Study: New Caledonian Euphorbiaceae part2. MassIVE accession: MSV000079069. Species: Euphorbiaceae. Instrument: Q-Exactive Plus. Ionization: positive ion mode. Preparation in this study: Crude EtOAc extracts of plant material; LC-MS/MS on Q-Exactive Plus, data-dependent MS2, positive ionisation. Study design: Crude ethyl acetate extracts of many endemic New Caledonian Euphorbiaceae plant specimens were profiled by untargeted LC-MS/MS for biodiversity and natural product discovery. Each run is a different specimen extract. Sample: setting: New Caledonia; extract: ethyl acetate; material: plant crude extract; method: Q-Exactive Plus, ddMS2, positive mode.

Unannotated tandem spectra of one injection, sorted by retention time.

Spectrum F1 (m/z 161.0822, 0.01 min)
BEGIN PEAKS
54.0345 ... 217
68.0501 ... 462
93.0451 ... 719
95.0608 ... 213
96.0448 ... 288
119.0606 ... 244
120.0558 ... 941
121.0639 ... 334
134.0716 ... 250
161.0824 ... 999
END PEAKS

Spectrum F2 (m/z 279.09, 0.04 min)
BEGIN PEAKS
57.0707 ... 48
63.8853 ... 293
63.8891 ... 320
149.0234 ... 999
150.0268 ... 33
255.7608 ... 40
261.8548 ... 35
END PEAKS

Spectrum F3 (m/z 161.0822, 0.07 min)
BEGIN PEAKS
54.0346 ... 168
68.0501 ... 315
79.0296 ... 188
93.0452 ... 620
96.0447 ... 244
119.0603 ... 91
120.0559 ... 947
121.0635 ... 253
134.0711 ... 198
161.0824 ... 999
END PEAKS

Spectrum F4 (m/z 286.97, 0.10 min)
BEGIN PEAKS
59.0747 ... 54
63.8844 ... 999
137.0226 ... 45
139.0061 ... 298
174.9619 ... 242
264.9967 ... 58
END PEAKS

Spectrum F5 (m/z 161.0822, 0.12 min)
BEGIN PEAKS
54.0344 ... 167
68.0501 ... 348
93.0452 ... 592
95.0608 ... 108
96.0446 ... 199
119.0601 ... 90
120.0558 ... 935
121.0634 ... 205
134.0714 ... 198
161.0824 ... 999
END PEAKS

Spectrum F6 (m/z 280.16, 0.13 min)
BEGIN PEAKS
62.9154 ... 62
71.0862 ... 59
133.9544 ... 63
149.0233 ... 999
150.0274 ... 137
END PEAKS

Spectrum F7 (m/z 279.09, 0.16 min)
BEGIN PEAKS
57.0706 ... 45
65.9986 ... 36
71.0861 ... 37
74.9583 ... 31
149.0234 ... 999
219.0577 ... 62
231.8705 ... 33
279.0930 ... 282
END PEAKS

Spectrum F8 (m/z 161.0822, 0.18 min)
BEGIN PEAKS
54.0346 ... 94
68.0501 ... 394
93.0451 ... 566
95.0609 ... 89
96.0449 ... 214
119.0608 ... 164
120.0558 ... 726
121.0637 ... 272
134.0712 ... 210
161.0822 ... 999
END PEAKS

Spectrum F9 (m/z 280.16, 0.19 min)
BEGIN PEAKS
65.0598 ... 331
65.0632 ... 79
101.0016 ... 51
149.0232 ... 999
150.0267 ... 71
END PEAKS

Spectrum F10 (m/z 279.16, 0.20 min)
BEGIN PEAKS
149.0233 ... 999
150.0269 ... 31
159.8822 ... 31
END PEAKS

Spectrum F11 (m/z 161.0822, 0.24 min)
BEGIN PEAKS
68.0500 ... 495
79.0296 ... 96
93.0452 ... 734
95.0606 ... 237
96.0448 ... 267
119.0606 ... 298
120.0558 ... 999
121.0638 ... 325
134.0715 ... 231
161.0821 ... 992
END PEAKS

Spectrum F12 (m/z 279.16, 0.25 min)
BEGIN PEAKS
53.9913 ... 34
149.0234 ... 999
219.0561 ... 39
END PEAKS

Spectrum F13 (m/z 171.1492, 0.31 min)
BEGIN PEAKS
72.0450 ... 758
83.0860 ... 208
89.0714 ... 999
171.1492 ... 738
END PEAKS

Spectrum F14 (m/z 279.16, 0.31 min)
BEGIN PEAKS
57.0707 ... 60
65.8842 ... 39
94.9809 ... 41
149.0235 ... 999
150.0285 ... 43
160.9697 ... 37
186.9667 ... 41
248.3075 ... 42
262.8092 ... 41
END PEAKS

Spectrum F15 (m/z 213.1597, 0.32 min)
BEGIN PEAKS
52.7680 ... 50
64.1459 ... 791
88.0762 ... 999
93.3459 ... 55
96.7673 ... 132
127.3816 ... 54
137.6623 ... 51
178.9328 ... 52
201.6884 ... 60
213.1595 ... 82
END PEAKS

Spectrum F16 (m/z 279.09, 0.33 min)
BEGIN PEAKS
57.9979 ... 33
59.0245 ... 37
149.0234 ... 999
150.0266 ... 39
219.0577 ... 40
END PEAKS

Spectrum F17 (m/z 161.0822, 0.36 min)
BEGIN PEAKS
68.0500 ... 283
93.0452 ... 725
95.0605 ... 219
96.0448 ... 196
111.0559 ... 91
119.0605 ... 242
120.0561 ... 708
121.0637 ... 298
134.0714 ... 119
161.0825 ... 999
END PEAKS

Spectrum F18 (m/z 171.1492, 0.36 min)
BEGIN PEAKS
55.0547 ... 53
72.0450 ... 730
83.0858 ... 210
89.0714 ... 999
171.1492 ... 757
END PEAKS

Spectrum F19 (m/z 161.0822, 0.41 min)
BEGIN PEAKS
54.0345 ... 87
68.0501 ... 424
93.0452 ... 752
95.0608 ... 278
96.0447 ... 179
119.0605 ... 191
120.0558 ... 794
121.0643 ... 334
134.0714 ... 205
161.0824 ... 999
END PEAKS

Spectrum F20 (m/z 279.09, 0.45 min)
BEGIN PEAKS
57.0706 ... 55
71.0862 ... 47
149.0235 ... 999
279.0930 ... 249
END PEAKS

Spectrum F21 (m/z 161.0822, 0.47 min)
BEGIN PEAKS
65.0599 ... 286
65.0636 ... 107
68.0501 ... 386
93.0451 ... 699
96.0448 ... 200
119.0606 ... 125
120.0558 ... 801
121.0636 ... 288
134.0713 ... 274
161.0825 ... 999
END PEAKS

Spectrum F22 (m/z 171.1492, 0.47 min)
BEGIN PEAKS
72.0449 ... 632
83.0859 ... 83
89.0714 ... 999
171.1491 ... 683
END PEAKS

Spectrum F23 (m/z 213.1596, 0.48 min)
BEGIN PEAKS
84.0873 ... 52
88.0762 ... 999
114.0554 ... 77
213.1612 ... 76
END PEAKS

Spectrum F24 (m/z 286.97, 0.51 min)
BEGIN PEAKS
63.8973 ... 144
63.9009 ... 999
139.0060 ... 215
155.9017 ... 53
174.9612 ... 120
END PEAKS

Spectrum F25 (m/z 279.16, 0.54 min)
BEGIN PEAKS
79.0623 ... 30
97.9412 ... 34
149.0234 ... 999
END PEAKS

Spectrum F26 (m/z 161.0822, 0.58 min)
BEGIN PEAKS
68.0501 ... 303
79.0297 ... 81
93.0452 ... 576
95.0608 ... 165
96.0447 ... 160
119.0607 ... 187
120.0558 ... 784
121.0637 ... 204
134.0714 ... 173
161.0823 ... 999
END PEAKS

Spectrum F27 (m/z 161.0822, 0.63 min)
BEGIN PEAKS
54.0345 ... 113
68.0501 ... 471
93.0452 ... 583
95.0607 ... 289
96.0451 ... 124
119.0607 ... 211
120.0559 ... 811
121.0637 ... 303
134.0716 ... 236
161.0824 ... 999
END PEAKS

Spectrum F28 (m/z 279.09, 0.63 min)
BEGIN PEAKS
71.0862 ... 54
140.8375 ... 33
149.0233 ... 999
219.0559 ... 55
279.0934 ... 272
END PEAKS

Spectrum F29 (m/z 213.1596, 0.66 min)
BEGIN PEAKS
88.0762 ... 999
118.9235 ... 57
127.1622 ... 54
139.9362 ... 59
END PEAKS

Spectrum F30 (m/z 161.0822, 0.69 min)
BEGIN PEAKS
68.0500 ... 353
92.0500 ... 113
93.0451 ... 843
95.0608 ... 261
96.0448 ... 275
119.0604 ... 99
120.0560 ... 999
121.0635 ... 374
134.0713 ... 137
161.0824 ... 980
END PEAKS

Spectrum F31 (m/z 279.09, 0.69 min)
BEGIN PEAKS
57.0707 ... 38
100.0199 ... 39
114.0363 ... 31
149.0233 ... 999
243.2134 ... 31
279.0931 ... 295
END PEAKS

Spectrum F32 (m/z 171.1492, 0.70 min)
BEGIN PEAKS
63.8849 ... 826
72.0450 ... 650
83.0859 ... 94
89.0714 ... 999
171.1491 ... 726
END PEAKS

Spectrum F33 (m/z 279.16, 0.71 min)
BEGIN PEAKS
51.0450 ... 34
149.0234 ... 999
219.0568 ... 66
END PEAKS

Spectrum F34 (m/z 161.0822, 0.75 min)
BEGIN PEAKS
68.0501 ... 486
79.0297 ... 222
93.0452 ... 712
95.0607 ... 191
96.0447 ... 320
119.0607 ... 233
120.0559 ... 910
121.0637 ... 340
134.0712 ... 230
161.0826 ... 999
END PEAKS

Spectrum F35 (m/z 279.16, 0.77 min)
BEGIN PEAKS
54.9275 ... 39
57.0706 ... 64
149.0233 ... 999
150.0271 ... 37
END PEAKS

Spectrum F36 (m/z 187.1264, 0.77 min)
BEGIN PEAKS
58.9606 ... 44
63.8846 ... 999
83.0859 ... 203
88.0221 ... 660
94.9326 ... 44
109.9730 ... 51
125.8389 ... 51
132.8342 ... 53
148.8710 ... 60
END PEAKS

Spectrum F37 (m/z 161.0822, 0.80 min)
BEGIN PEAKS
68.0500 ... 444
79.0295 ... 145
93.0451 ... 734
95.0610 ... 265
96.0447 ... 206
119.0606 ... 248
120.0558 ... 899
121.0639 ... 313
134.0712 ... 194
161.0822 ... 999
END PEAKS

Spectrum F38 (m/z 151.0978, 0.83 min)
BEGIN PEAKS
67.0295 ... 202
68.0329 ... 115
68.0500 ... 129
69.0452 ... 292
109.0771 ... 97
110.0714 ... 445
111.0793 ... 806
124.0870 ... 144
134.0708 ... 108
151.0974 ... 999
END PEAKS

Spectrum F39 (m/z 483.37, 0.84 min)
BEGIN PEAKS
79.0216 ... 216
95.0860 ... 160
150.9516 ... 164
280.8124 ... 186
308.8077 ... 265
364.7976 ... 259
399.7896 ... 216
421.8308 ... 247
439.8426 ... 999
440.8441 ... 502
END PEAKS

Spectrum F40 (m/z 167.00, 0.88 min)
BEGIN PEAKS
61.0113 ... 316
78.0139 ... 174
79.0217 ... 478
134.9198 ... 833
139.0003 ... 207
141.0160 ... 152
142.9669 ... 492
143.9669 ... 146
152.9303 ... 200
157.0109 ... 999
END PEAKS

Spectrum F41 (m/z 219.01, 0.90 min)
BEGIN PEAKS
61.0113 ... 263
134.9562 ... 599
150.9510 ... 488
152.9666 ... 270
157.0110 ... 610
158.0142 ... 125
159.0065 ... 999
178.9460 ... 142
192.9621 ... 588
219.0098 ... 107
END PEAKS

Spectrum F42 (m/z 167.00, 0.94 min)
BEGIN PEAKS
61.0113 ... 291
79.0217 ... 354
116.9094 ... 128
134.9198 ... 749
139.0002 ... 200
141.0159 ... 169
142.9669 ... 458
143.9670 ... 165
152.9304 ... 179
157.0109 ... 999
END PEAKS

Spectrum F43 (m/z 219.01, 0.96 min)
BEGIN PEAKS
61.0113 ... 209
134.9561 ... 291
150.9510 ... 217
152.9664 ... 118
157.0110 ... 672
158.0147 ... 126
159.0065 ... 999
192.9622 ... 527
200.9994 ... 77
219.0096 ... 125
END PEAKS

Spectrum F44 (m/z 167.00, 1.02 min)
BEGIN PEAKS
61.0113 ... 261
79.0218 ... 323
90.9481 ... 111
134.9198 ... 626
139.0003 ... 166
141.0159 ... 177
142.9669 ... 397
143.9669 ... 112
152.9302 ... 155
157.0109 ... 999
END PEAKS

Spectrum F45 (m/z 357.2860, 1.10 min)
BEGIN PEAKS
96.0812 ... 155
114.0915 ... 941
131.1179 ... 321
209.1648 ... 245
227.1753 ... 999
244.2018 ... 548
322.2481 ... 111
339.2748 ... 123
340.2589 ... 301
357.2857 ... 425
END PEAKS

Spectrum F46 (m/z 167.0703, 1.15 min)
BEGIN PEAKS
61.0113 ... 169
79.0217 ... 170
123.0441 ... 70
134.9198 ... 419
139.0003 ... 132
141.0159 ... 87
142.9667 ... 149
152.9302 ... 102
157.0109 ... 632
167.0702 ... 999
END PEAKS

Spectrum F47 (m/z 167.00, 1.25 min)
BEGIN PEAKS
61.0113 ... 242
79.0217 ... 228
116.9092 ... 87
134.9198 ... 488
139.0002 ... 170
141.0159 ... 140
142.9669 ... 292
143.9673 ... 100
152.9303 ... 108
157.0109 ... 999
END PEAKS

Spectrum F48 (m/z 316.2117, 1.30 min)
BEGIN PEAKS
84.0811 ... 77
85.0652 ... 84
102.0919 ... 45
114.0919 ... 74
115.0389 ... 82
159.0652 ... 343
176.0918 ... 273
216.1228 ... 999
217.1248 ... 59
316.2115 ... 158
END PEAKS

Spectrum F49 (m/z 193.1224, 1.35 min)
BEGIN PEAKS
81.0704 ... 349
109.0651 ... 947
119.0856 ... 417
135.0804 ... 255
137.0962 ... 205
147.1168 ... 278
151.1117 ... 402
160.0882 ... 173
175.1116 ... 875
193.1222 ... 999
END PEAKS

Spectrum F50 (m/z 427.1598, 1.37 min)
BEGIN PEAKS
69.0340 ... 569
95.0495 ... 551
111.0444 ... 999
121.0648 ... 625
137.0596 ... 763
161.0596 ... 755
173.0959 ... 808
185.0960 ... 548
201.0911 ... 954
229.0856 ... 776
END PEAKS

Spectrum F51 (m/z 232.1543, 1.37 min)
BEGIN PEAKS
55.0550 ... 53
69.0704 ... 36
96.0812 ... 46
101.0601 ... 46
114.0915 ... 999
115.0950 ... 46
132.1018 ... 171
214.1437 ... 257
215.1469 ... 35
END PEAKS

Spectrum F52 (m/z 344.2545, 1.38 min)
BEGIN PEAKS
89.0602 ... 48
96.0812 ... 59
114.0916 ... 999
131.1180 ... 181
214.1432 ... 32
227.1752 ... 311
228.1592 ... 104
244.2018 ... 119
326.2437 ... 147
327.2267 ... 111
END PEAKS

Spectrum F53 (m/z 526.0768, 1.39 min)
BEGIN PEAKS
55.9352 ... 432
64.0126 ... 138
64.0153 ... 999
174.9691 ... 120
206.0023 ... 682
208.9898 ... 118
219.9819 ... 249
220.0181 ... 417
224.0128 ... 264
453.0448 ... 108
END PEAKS

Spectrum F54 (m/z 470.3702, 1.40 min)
BEGIN PEAKS
96.0811 ... 245
114.0915 ... 999
209.1647 ... 455
227.1752 ... 847
244.2017 ... 475
322.2487 ... 332
340.2591 ... 421
357.2858 ... 420
453.3433 ... 218
470.3700 ... 389
END PEAKS

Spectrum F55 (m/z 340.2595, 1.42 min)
BEGIN PEAKS
69.0704 ... 150
96.0812 ... 879
113.1076 ... 384
114.0915 ... 970
209.1647 ... 999
226.1914 ... 129
227.1753 ... 552
228.1594 ... 113
322.2487 ... 340
340.2590 ... 681
END PEAKS

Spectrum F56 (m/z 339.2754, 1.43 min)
BEGIN PEAKS
65.0640 ... 31
69.0705 ... 27
96.0811 ... 149
113.1076 ... 33
114.0915 ... 353
177.0545 ... 69
209.1644 ... 129
226.1909 ... 40
227.1752 ... 158
339.2752 ... 999
END PEAKS

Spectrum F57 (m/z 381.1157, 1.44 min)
BEGIN PEAKS
287.0887 ... 999
288.0920 ... 56
319.1145 ... 325
353.1208 ... 33
363.1034 ... 36
381.1151 ... 501
END PEAKS

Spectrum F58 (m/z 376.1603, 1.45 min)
BEGIN PEAKS
137.0597 ... 202
145.0495 ... 774
155.0703 ... 577
165.0547 ... 175
189.0906 ... 180
207.1014 ... 385
217.0857 ... 240
235.0959 ... 148
263.0902 ... 191
295.1174 ... 999
END PEAKS

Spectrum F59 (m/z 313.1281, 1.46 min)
BEGIN PEAKS
163.0753 ... 768
163.1116 ... 508
173.0960 ... 507
179.1068 ... 522
180.1144 ... 652
189.0909 ... 557
191.1064 ... 719
207.1014 ... 514
217.0864 ... 565
219.1016 ... 999
END PEAKS

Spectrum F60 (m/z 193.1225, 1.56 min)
BEGIN PEAKS
61.0114 ... 417
81.0704 ... 349
109.0651 ... 739
119.0856 ... 518
135.0440 ... 367
147.1167 ... 471
151.1115 ... 514
175.1117 ... 999
188.9244 ... 370
193.1222 ... 866
END PEAKS

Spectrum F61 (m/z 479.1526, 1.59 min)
BEGIN PEAKS
64.0014 ... 457
185.0414 ... 158
317.0989 ... 61
371.1100 ... 304
417.1118 ... 68
433.1452 ... 127
447.1247 ... 55
461.1424 ... 902
462.1427 ... 133
479.1522 ... 999
END PEAKS

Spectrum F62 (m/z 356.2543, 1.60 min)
BEGIN PEAKS
64.0806 ... 31
85.0652 ... 109
96.0811 ... 74
113.0600 ... 73
114.0915 ... 999
131.1179 ... 101
190.1224 ... 49
208.1331 ... 197
227.1750 ... 127
244.2016 ... 49
END PEAKS

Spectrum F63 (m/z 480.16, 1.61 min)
BEGIN PEAKS
185.0421 ... 304
317.0977 ... 104
371.1100 ... 688
372.1145 ... 276
417.1544 ... 91
433.1460 ... 121
434.1472 ... 78
461.1423 ... 999
462.1433 ... 415
480.1533 ... 422
END PEAKS

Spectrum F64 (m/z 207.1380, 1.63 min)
BEGIN PEAKS
95.0859 ... 999
107.0858 ... 204
119.0857 ... 261
121.1014 ... 165
123.0806 ... 748
147.1168 ... 161
149.0961 ... 604
161.1324 ... 246
189.1274 ... 239
207.1379 ... 292
END PEAKS

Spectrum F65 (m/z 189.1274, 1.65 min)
BEGIN PEAKS
105.0700 ... 108
119.0857 ... 239
133.1013 ... 117
147.0803 ... 181
147.1168 ... 217
161.0961 ... 103
161.1324 ... 242
171.1168 ... 203
174.1038 ... 239
189.1274 ... 999
END PEAKS

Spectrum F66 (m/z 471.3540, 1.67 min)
BEGIN PEAKS
114.0916 ... 999
209.1650 ... 486
227.1754 ... 503
228.1593 ... 822
245.1855 ... 509
322.2485 ... 288
341.2424 ... 426
358.2697 ... 467
453.3438 ... 321
471.3537 ... 387
END PEAKS

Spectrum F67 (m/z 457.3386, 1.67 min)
BEGIN PEAKS
96.0813 ... 96
114.0915 ... 999
131.1178 ... 128
227.1752 ... 468
228.1591 ... 165
244.2018 ... 167
340.2570 ... 98
357.2845 ... 73
439.3267 ... 132
440.3133 ... 74
END PEAKS

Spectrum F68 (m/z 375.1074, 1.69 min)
BEGIN PEAKS
64.0706 ... 400
67.0548 ... 543
95.0495 ... 857
123.0442 ... 999
147.0442 ... 299
157.1013 ... 334
171.0804 ... 309
173.0960 ... 288
185.0959 ... 683
213.0907 ... 382
END PEAKS

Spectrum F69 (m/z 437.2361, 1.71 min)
BEGIN PEAKS
121.0718 ... 12
149.0238 ... 15
234.9905 ... 11
332.9918 ... 9
401.1911 ... 9
437.2355 ... 999
END PEAKS

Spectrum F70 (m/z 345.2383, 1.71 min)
BEGIN PEAKS
96.0811 ... 63
114.0915 ... 999
115.0752 ... 38
115.0947 ... 36
132.1018 ... 148
137.0592 ... 32
227.1745 ... 79
228.1591 ... 551
245.1858 ... 147
327.2271 ... 192
END PEAKS

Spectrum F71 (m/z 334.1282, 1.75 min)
BEGIN PEAKS
109.0651 ... 61
151.0389 ... 52
157.1011 ... 51
173.0958 ... 55
185.0958 ... 50
187.0755 ... 53
201.0908 ... 85
215.1274 ... 189
292.1178 ... 79
334.1281 ... 999
END PEAKS

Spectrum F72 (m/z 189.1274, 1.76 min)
BEGIN PEAKS
79.0216 ... 129
105.0702 ... 111
119.0856 ... 142
131.0854 ... 999
144.9470 ... 206
145.1008 ... 76
147.0804 ... 90
147.1167 ... 376
171.1171 ... 97
189.1270 ... 321
END PEAKS

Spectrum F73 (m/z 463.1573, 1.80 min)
BEGIN PEAKS
64.0536 ... 219
64.0572 ... 56
169.0425 ... 18
173.9037 ... 22
250.9480 ... 25
323.8040 ... 21
387.1435 ... 102
419.1662 ... 166
431.1304 ... 28
463.1567 ... 999
END PEAKS

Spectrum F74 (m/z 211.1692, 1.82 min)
BEGIN PEAKS
85.0289 ... 601
95.0859 ... 937
109.1014 ... 999
119.0856 ... 491
121.1013 ... 739
137.0961 ... 441
155.1067 ... 727
175.1482 ... 462
193.1586 ... 494
211.1694 ... 418
END PEAKS

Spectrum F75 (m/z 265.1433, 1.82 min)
BEGIN PEAKS
105.0700 ... 317
131.0856 ... 508
142.9504 ... 247
159.0804 ... 252
159.1167 ... 253
161.0962 ... 231
173.1325 ... 999
201.1275 ... 363
219.1382 ... 255
247.1332 ... 212
END PEAKS

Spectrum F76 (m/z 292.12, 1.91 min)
BEGIN PEAKS
114.0916 ... 94
188.0705 ... 170
202.0864 ... 83
204.0655 ... 999
214.0862 ... 730
216.1019 ... 80
218.0811 ... 129
228.1017 ... 209
256.0965 ... 192
292.1178 ... 171
END PEAKS

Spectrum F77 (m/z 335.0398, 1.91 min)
BEGIN PEAKS
205.0494 ... 105
217.0498 ... 209
221.0446 ... 134
233.0444 ... 378
245.0441 ... 413
261.0393 ... 533
262.0429 ... 180
273.0394 ... 626
289.0341 ... 999
291.0493 ... 236
END PEAKS

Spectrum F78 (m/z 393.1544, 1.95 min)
BEGIN PEAKS
137.0598 ... 999
147.0806 ... 671
149.0231 ... 813
177.0549 ... 674
185.0961 ... 689
197.0961 ... 843
213.0908 ... 986
241.0854 ... 562
255.1012 ... 682
319.1167 ... 896
END PEAKS

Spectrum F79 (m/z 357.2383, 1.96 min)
BEGIN PEAKS
85.0652 ... 253
96.0811 ... 115
113.0600 ... 156
114.0915 ... 999
132.1018 ... 121
190.1226 ... 73
208.1331 ... 210
227.1756 ... 64
228.1591 ... 241
245.1856 ... 82
END PEAKS

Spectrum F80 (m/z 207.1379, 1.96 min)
BEGIN PEAKS
95.0859 ... 999
107.0857 ... 208
119.0856 ... 294
123.0805 ... 820
147.1169 ... 207
149.0960 ... 659
161.1324 ... 324
184.9690 ... 494
189.1273 ... 335
207.1377 ... 384
END PEAKS

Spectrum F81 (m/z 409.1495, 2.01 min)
BEGIN PEAKS
95.0496 ... 999
137.0596 ... 725
189.0546 ... 582
197.0958 ... 514
201.0908 ... 532
225.0911 ... 520
239.1076 ... 689
267.1011 ... 900
285.1143 ... 537
359.1115 ... 851
END PEAKS

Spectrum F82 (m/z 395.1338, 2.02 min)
BEGIN PEAKS
97.0652 ... 824
125.0601 ... 761
137.0596 ... 669
147.0442 ... 703
147.0804 ... 671
187.0390 ... 820
197.0963 ... 814
215.1069 ... 864
225.0912 ... 999
243.1016 ... 759
END PEAKS

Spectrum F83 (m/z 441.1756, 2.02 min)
BEGIN PEAKS
59.0498 ... 790
69.0340 ... 296
71.0498 ... 999
89.0602 ... 528
95.0496 ... 263
111.0442 ... 376
123.0444 ... 282
149.0597 ... 469
161.0596 ... 325
181.0860 ... 280
END PEAKS

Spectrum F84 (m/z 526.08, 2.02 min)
BEGIN PEAKS
55.9352 ... 142
114.0916 ... 999
179.9872 ... 42
209.1654 ... 105
226.1905 ... 42
227.1759 ... 228
228.1590 ... 142
340.2584 ... 77
341.2432 ... 80
357.2860 ... 69
END PEAKS

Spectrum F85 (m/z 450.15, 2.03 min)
BEGIN PEAKS
63.9684 ... 301
63.9721 ... 999
114.0921 ... 116
301.1042 ... 120
355.1153 ... 325
387.1400 ... 127
403.1339 ... 153
431.1321 ... 766
432.1325 ... 436
450.1445 ... 893
END PEAKS

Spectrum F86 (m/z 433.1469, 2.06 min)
BEGIN PEAKS
126.9788 ... 13
139.0831 ... 12
371.1489 ... 22
389.1569 ... 138
390.1576 ... 14
433.1467 ... 999
END PEAKS

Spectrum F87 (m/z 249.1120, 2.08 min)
BEGIN PEAKS
129.0698 ... 221
131.0855 ... 361
159.0804 ... 784
161.0959 ... 233
171.0805 ... 155
187.0752 ... 491
189.0910 ... 264
204.0779 ... 298
231.1021 ... 195
249.1118 ... 999
END PEAKS

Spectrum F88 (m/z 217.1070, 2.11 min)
BEGIN PEAKS
55.0550 ... 91
83.0496 ... 193
89.0601 ... 79
101.0600 ... 151
111.0443 ... 686
127.0755 ... 81
155.0702 ... 999
157.0109 ... 142
173.0808 ... 377
217.1069 ... 213
END PEAKS

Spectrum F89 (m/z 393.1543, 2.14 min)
BEGIN PEAKS
97.0651 ... 365
121.0650 ... 473
125.0598 ... 602
137.0596 ... 472
147.0802 ... 999
157.1009 ... 399
185.0958 ... 672
193.0857 ... 540
213.0907 ... 579
231.1012 ... 437
END PEAKS

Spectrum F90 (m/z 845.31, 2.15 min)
BEGIN PEAKS
379.0970 ... 31
433.1463 ... 947
434.1496 ... 999
435.1521 ... 285
END PEAKS

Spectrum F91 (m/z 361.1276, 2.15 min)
BEGIN PEAKS
109.0650 ... 791
137.0596 ... 999
147.0803 ... 692
185.0958 ... 700
207.0650 ... 703
213.0907 ... 894
231.1012 ... 780
297.1119 ... 702
315.1222 ... 701
361.1275 ... 839
END PEAKS

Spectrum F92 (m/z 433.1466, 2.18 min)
BEGIN PEAKS
97.0272 ... 13
299.2081 ... 15
413.0025 ... 16
433.1462 ... 999
END PEAKS

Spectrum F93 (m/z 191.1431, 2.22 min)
BEGIN PEAKS
69.0341 ... 158
83.0497 ... 136
107.0859 ... 174
121.1013 ... 109
131.0857 ... 83
133.1012 ... 128
135.0805 ... 125
147.1169 ... 71
173.1326 ... 172
191.1430 ... 999
END PEAKS

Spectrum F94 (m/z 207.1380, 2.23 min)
BEGIN PEAKS
55.0549 ... 83
69.0341 ... 200
121.0649 ... 425
123.0806 ... 109
133.0648 ... 250
135.0804 ... 76
163.1116 ... 999
164.1149 ... 79
184.9690 ... 92
207.1377 ... 94
END PEAKS

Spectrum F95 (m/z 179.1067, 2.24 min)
BEGIN PEAKS
93.0703 ... 126
105.0702 ... 90
107.0858 ... 298
133.1013 ... 537
134.9562 ... 249
150.9510 ... 140
157.0108 ... 66
161.0961 ... 259
174.9850 ... 72
179.1067 ... 999
END PEAKS

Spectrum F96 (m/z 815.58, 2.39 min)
BEGIN PEAKS
589.3065 ... 5
694.6635 ... 6
815.5806 ... 999
END PEAKS

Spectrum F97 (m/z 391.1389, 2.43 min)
BEGIN PEAKS
69.0341 ... 280
83.0133 ... 385
95.0495 ... 329
97.0287 ... 317
109.0650 ... 288
149.0235 ... 378
177.0550 ... 290
189.0544 ... 634
267.1019 ... 312
359.1126 ... 999
END PEAKS

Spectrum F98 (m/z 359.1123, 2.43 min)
BEGIN PEAKS
83.0132 ... 230
95.0495 ... 167
97.0288 ... 282
97.0651 ... 159
109.0651 ... 169
177.0547 ... 186
189.0545 ... 403
239.1067 ... 162
267.1015 ... 177
359.1123 ... 999
END PEAKS

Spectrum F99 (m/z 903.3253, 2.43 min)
BEGIN PEAKS
63.9878 ... 37
185.0423 ... 51
355.1151 ... 60
401.1596 ... 42
445.1466 ... 223
463.1573 ... 999
464.1607 ... 118
END PEAKS

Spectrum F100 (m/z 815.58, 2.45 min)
BEGIN PEAKS
64.0862 ... 8
64.0902 ... 56
815.5808 ... 999
END PEAKS

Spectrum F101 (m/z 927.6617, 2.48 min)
BEGIN PEAKS
927.6616 ... 999
END PEAKS

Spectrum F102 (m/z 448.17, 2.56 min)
BEGIN PEAKS
114.0918 ... 58
165.0908 ... 15
371.1472 ... 121
372.1504 ... 52
385.1601 ... 26
403.1721 ... 364
404.1759 ... 193
415.1356 ... 87
416.1414 ... 18
448.1659 ... 999
END PEAKS

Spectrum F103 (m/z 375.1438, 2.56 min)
BEGIN PEAKS
95.0132 ... 679
127.0391 ... 860
157.0647 ... 844
159.0805 ... 607
173.0595 ... 616
189.0907 ... 999
201.0545 ... 687
223.1114 ... 577
251.1066 ... 637
269.1172 ... 578
END PEAKS

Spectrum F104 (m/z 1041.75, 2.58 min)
BEGIN PEAKS
1040.7457 ... 843
1041.7482 ... 999
END PEAKS

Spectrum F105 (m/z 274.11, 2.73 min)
BEGIN PEAKS
79.0216 ... 141
105.9174 ... 102
133.9483 ... 116
151.9589 ... 108
188.0704 ... 591
195.9490 ... 126
216.1017 ... 346
228.1018 ... 419
256.0966 ... 258
274.1071 ... 999
END PEAKS

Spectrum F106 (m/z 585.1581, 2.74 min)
BEGIN PEAKS
153.0182 ... 158
371.1465 ... 161
383.1101 ... 478
415.1360 ... 999
416.1410 ... 68
433.1458 ... 160
585.1578 ... 699
END PEAKS

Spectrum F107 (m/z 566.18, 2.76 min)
BEGIN PEAKS
147.0806 ... 31
153.0182 ... 999
154.0215 ... 444
155.0228 ... 256
END PEAKS

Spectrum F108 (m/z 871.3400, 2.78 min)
BEGIN PEAKS
153.0182 ... 428
447.1624 ... 999
448.1658 ... 116
END PEAKS

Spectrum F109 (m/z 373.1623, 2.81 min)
BEGIN PEAKS
89.0229 ... 36
100.1166 ... 43
114.0918 ... 173
153.0183 ... 93
225.8861 ... 69
294.9542 ... 746
295.9556 ... 65
373.1623 ... 999
END PEAKS

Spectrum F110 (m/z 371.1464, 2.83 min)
BEGIN PEAKS
51.0684 ... 67
114.0914 ... 134
121.9806 ... 62
131.0490 ... 89
147.0438 ... 268
153.0183 ... 111
175.0393 ... 88
299.3050 ... 67
348.2487 ... 65
371.1454 ... 999
END PEAKS

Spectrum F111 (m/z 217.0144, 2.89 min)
BEGIN PEAKS
61.0112 ... 131
95.0857 ... 44
139.0002 ... 61
157.0107 ... 999
217.0140 ... 44
END PEAKS

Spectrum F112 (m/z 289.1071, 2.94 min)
BEGIN PEAKS
67.0548 ... 141
85.0653 ... 331
159.0440 ... 220
175.0390 ... 307
187.0389 ... 729
189.0543 ... 202
201.0548 ... 165
203.0707 ... 144
205.0495 ... 999
229.0494 ... 123
END PEAKS

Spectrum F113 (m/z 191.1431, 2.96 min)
BEGIN PEAKS
71.0497 ... 226
105.9633 ... 247
107.0858 ... 483
109.1014 ... 782
121.1012 ... 420
131.0855 ... 468
133.1011 ... 574
135.0804 ... 470
173.1324 ... 649
191.1428 ... 999
END PEAKS

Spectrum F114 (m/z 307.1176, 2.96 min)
BEGIN PEAKS
59.0501 ... 32
67.0548 ... 33
85.0655 ... 39
159.0442 ... 207
171.9741 ... 30
187.0393 ... 59
205.0494 ... 999
206.0522 ... 40
307.1182 ... 44
END PEAKS

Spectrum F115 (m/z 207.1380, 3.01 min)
BEGIN PEAKS
55.0549 ... 83
69.0340 ... 208
121.0648 ... 443
123.0803 ... 103
133.0647 ... 258
135.0804 ... 66
163.1115 ... 999
164.1146 ... 68
184.9689 ... 229
207.1375 ... 114
END PEAKS

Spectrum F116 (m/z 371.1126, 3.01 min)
BEGIN PEAKS
103.0544 ... 150
131.0491 ... 999
149.0228 ... 115
167.0334 ... 93
181.0494 ... 248
END PEAKS

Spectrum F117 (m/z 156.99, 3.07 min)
BEGIN PEAKS
53.9397 ... 50
74.9380 ... 156
78.9974 ... 188
97.0079 ... 324
106.9921 ... 947
115.9641 ... 487
116.0052 ... 51
125.0025 ... 999
126.9554 ... 66
133.9745 ... 90
END PEAKS

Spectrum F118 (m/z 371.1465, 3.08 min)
BEGIN PEAKS
114.0918 ... 30
124.1493 ... 22
131.0490 ... 25
164.9532 ... 24
216.2426 ... 24
272.9464 ... 29
280.8129 ... 27
353.1324 ... 42
353.2756 ... 26
371.1457 ... 999
END PEAKS
